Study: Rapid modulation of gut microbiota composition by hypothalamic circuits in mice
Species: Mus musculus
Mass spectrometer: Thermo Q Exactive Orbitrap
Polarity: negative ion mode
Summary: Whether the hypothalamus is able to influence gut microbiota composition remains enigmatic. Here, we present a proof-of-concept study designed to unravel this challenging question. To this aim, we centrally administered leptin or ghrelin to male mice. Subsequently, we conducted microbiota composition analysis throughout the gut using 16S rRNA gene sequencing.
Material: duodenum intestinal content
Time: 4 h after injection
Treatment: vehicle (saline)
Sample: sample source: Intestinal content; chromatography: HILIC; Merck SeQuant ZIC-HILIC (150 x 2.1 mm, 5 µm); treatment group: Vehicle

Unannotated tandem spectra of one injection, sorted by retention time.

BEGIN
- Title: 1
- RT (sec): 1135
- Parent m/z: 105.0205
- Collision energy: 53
# MZ,INTENSITY
105.0209,0.231
91.9917,0.346
72.9937,0.131
59.0138,1.000
END

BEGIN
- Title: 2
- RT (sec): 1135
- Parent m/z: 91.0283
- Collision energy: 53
# MZ,INTENSITY
83.7380,0.833
77.0099,0.833
75.3192,1.000
58.8531,0.705
56.8335,0.779
52.5917,0.836
END

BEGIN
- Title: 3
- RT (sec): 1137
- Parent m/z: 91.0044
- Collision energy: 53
# MZ,INTENSITY
63.9215,0.895
57.0230,1.000
55.2817,0.861
END

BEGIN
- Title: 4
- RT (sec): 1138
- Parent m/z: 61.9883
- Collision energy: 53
# MZ,INTENSITY
61.9883,1.000
END

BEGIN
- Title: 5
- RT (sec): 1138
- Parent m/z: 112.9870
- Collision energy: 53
# MZ,INTENSITY
112.9870,0.028
107.8562,0.013
99.9585,0.015
68.9958,1.000
END

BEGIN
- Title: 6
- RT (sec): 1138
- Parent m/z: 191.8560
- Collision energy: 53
# MZ,INTENSITY
163.8744,0.282
145.8636,0.531
91.9915,0.104
61.9883,1.000
END

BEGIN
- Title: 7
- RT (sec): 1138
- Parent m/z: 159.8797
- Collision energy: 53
# MZ,INTENSITY
159.8804,0.806
151.1482,0.187
141.8695,0.940
113.9041,0.194
78.0106,0.178
61.9884,1.000
END

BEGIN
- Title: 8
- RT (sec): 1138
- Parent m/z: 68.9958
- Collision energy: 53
# MZ,INTENSITY
63.8435,0.957
63.0466,0.840
62.1476,0.866
58.5976,1.000
52.1891,0.913
END

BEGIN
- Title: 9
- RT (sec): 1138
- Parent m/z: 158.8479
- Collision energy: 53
# MZ,INTENSITY
158.8483,1.000
125.6866,0.384
110.8059,0.404
91.9927,0.679
66.7708,0.396
57.1053,0.331
56.0911,0.332
52.6007,0.362
END

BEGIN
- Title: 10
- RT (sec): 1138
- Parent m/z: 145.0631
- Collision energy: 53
# MZ,INTENSITY
145.0628,1.000
128.0477,0.812
115.0604,0.819
107.9818,0.919
END

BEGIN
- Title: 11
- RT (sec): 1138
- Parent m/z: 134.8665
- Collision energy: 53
# MZ,INTENSITY
134.8667,0.164
92.0263,1.000
89.0255,0.059
73.0504,0.031
66.0099,0.158
65.0145,0.439
59.9184,0.028
END

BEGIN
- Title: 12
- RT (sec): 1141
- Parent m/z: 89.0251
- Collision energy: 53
# MZ,INTENSITY
89.0251,1.000
87.0093,0.017
71.0141,0.033
67.0666,0.016
END

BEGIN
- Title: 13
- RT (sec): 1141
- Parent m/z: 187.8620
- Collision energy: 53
# MZ,INTENSITY
187.8622,0.066
159.8800,0.409
141.8694,0.599
61.9883,1.000
END

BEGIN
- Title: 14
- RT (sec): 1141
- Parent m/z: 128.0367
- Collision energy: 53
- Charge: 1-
# MZ,INTENSITY
128.0368,1.000
104.6033,0.037
91.9914,0.070
78.0555,0.031
73.6560,0.031
59.7867,0.026
54.6068,0.029
54.3186,0.025
51.4333,0.027
51.1313,0.023
END

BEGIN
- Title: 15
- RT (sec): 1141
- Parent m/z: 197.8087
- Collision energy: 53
# MZ,INTENSITY
197.8092,0.422
162.8405,1.000
160.8437,0.301
91.9923,0.127
61.9884,0.797
END

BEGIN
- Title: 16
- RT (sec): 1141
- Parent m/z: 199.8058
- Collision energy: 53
# MZ,INTENSITY
199.8062,0.487
197.9700,0.377
171.8192,0.430
164.8376,1.000
162.8408,0.937
91.9936,0.621
91.9886,0.787
END

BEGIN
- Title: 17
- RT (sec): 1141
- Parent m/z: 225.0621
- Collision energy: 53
# MZ,INTENSITY
209.9292,0.517
193.8176,0.595
130.1585,0.531
104.9295,0.830
91.9937,0.646
91.9891,0.784
61.9882,1.000
57.9953,0.460
END

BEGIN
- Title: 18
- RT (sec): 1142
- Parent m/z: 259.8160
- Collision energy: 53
# MZ,INTENSITY
252.1333,0.667
250.7727,0.743
241.0234,0.735
221.8427,0.873
203.1689,0.635
91.9939,0.733
91.9892,1.000
END

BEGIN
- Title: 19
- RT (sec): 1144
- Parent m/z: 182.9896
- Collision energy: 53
# MZ,INTENSITY
112.9871,0.227
68.9959,1.000
END

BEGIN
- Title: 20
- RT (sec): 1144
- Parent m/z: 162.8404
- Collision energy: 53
# MZ,INTENSITY
162.8405,1.000
132.9645,0.016
117.8600,0.016
96.1180,0.013
92.0670,0.014
91.9892,0.015
61.9883,0.053
54.0125,0.014
END

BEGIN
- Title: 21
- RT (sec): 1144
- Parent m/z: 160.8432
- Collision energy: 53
# MZ,INTENSITY
160.8435,1.000
92.9432,0.012
91.9909,0.016
50.0418,0.011
END

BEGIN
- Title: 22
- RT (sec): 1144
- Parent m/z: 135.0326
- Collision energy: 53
# MZ,INTENSITY
135.0327,0.727
92.0263,1.000
91.9934,0.030
89.0256,0.080
66.0099,0.151
65.0146,0.492
55.9864,0.020
END

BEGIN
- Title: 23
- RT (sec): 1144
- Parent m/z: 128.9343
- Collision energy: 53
# MZ,INTENSITY
125.2095,0.188
85.3717,0.166
84.9437,1.000
61.6526,0.153
57.4231,0.175
55.3356,0.126
54.6632,0.148
52.2048,0.146
END

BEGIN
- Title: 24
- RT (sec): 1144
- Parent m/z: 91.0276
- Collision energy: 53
# MZ,INTENSITY
53.2998,1.000
END

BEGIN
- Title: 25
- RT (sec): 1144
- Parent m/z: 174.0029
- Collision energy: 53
# MZ,INTENSITY
106.0559,0.155
97.9576,0.143
91.9921,0.474
61.9884,1.000
51.9648,0.121
END

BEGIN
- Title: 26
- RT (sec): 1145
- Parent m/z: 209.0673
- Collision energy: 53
# MZ,INTENSITY
189.5741,1.000
177.9522,0.997
87.4814,0.985
86.6935,0.904
86.6882,0.970
85.2610,0.983
82.8204,0.985
75.1800,0.967
55.8372,0.900
END

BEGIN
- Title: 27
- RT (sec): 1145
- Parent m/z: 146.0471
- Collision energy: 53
# MZ,INTENSITY
124.0802,0.501
104.9047,0.408
103.0196,0.452
61.9885,1.000
END

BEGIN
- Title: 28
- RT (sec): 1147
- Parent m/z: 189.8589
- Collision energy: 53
# MZ,INTENSITY
189.8593,0.065
161.8771,0.411
143.8666,0.602
91.9892,0.014
88.0417,0.014
61.9883,1.000
END

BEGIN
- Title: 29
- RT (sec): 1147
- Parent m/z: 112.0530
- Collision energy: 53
# MZ,INTENSITY
112.0531,1.000
110.0376,0.028
100.9209,0.023
91.9914,0.042
63.0528,0.023
END

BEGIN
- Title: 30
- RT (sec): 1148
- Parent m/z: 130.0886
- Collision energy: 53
# MZ,INTENSITY
130.0886,0.094
116.7291,0.049
104.0251,0.062
79.3754,0.049
71.1991,0.042
61.9884,1.000
END
